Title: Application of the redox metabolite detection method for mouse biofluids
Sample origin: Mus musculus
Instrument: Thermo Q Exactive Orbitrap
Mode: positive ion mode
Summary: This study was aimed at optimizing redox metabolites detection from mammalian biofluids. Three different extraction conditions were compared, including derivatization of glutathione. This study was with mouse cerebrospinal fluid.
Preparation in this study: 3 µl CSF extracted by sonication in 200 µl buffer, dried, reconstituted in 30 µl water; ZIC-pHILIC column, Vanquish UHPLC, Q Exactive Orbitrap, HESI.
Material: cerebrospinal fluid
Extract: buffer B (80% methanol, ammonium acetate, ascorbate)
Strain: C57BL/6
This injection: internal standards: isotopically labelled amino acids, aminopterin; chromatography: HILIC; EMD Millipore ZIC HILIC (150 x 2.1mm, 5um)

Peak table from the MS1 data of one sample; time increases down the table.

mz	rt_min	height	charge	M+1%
898.782	1.98	3.8e4	-	-
306.300	1.98	3.0e4	-	-
418.243	1.98	2.9e4	-	-
270.242	1.98	2.6e4	-	-
332.999	1.98	2.5e4	-	-
220.198	1.98	2.2e4	-	-
685.614	1.98	2.1e4	-	-
436.253	2.00	5.6e4	-	-
279.180	2.00	3.0e4	-	-
181.122	2.00	2.6e4	-	-
120.044	2.00	2.2e4	-	-
173.119	2.03	3.5e4	-	-
137.096	2.05	2.3e4	-	-
832.238	2.08	3.9e4	-	-
344.206	2.08	3.5e4	-	-
372.238	2.08	3.4e4	-	-
308.206	2.08	3.2e4	-	-
74.100	2.08	3.1e4	-	-
328.211	2.08	3.0e4	-	-
142.086	2.08	2.3e4	-	-
157.122	2.08	2.2e4	-	-
280.175	2.10	3.5e4	-	-
239.127	2.10	3.4e4	-	-
249.206	2.10	3.1e4	-	-
348.201	2.10	3.1e4	-	-
221.065	2.13	8.1e4	-	-
239.066	2.13	7.8e4	-	-
195.138	2.13	3.0e4	-	-
74.060	2.13	2.8e4	-	-
283.153	2.13	2.6e4	-	-
613.349	2.13	2.4e4	-	-
280.162	2.13	2.3e4	-	-
283.055	2.15	5.9e4	-	-
295.101	2.15	4.3e4	-	-
262.165	2.15	4.1e4	-	-
297.136	2.15	4.0e4	-	-
234.134	2.15	3.3e4	-	-
128.034	2.18	8.1e4	-	-
186.076	2.18	7.9e4	-	-
211.133	2.18	7.8e4	-	-
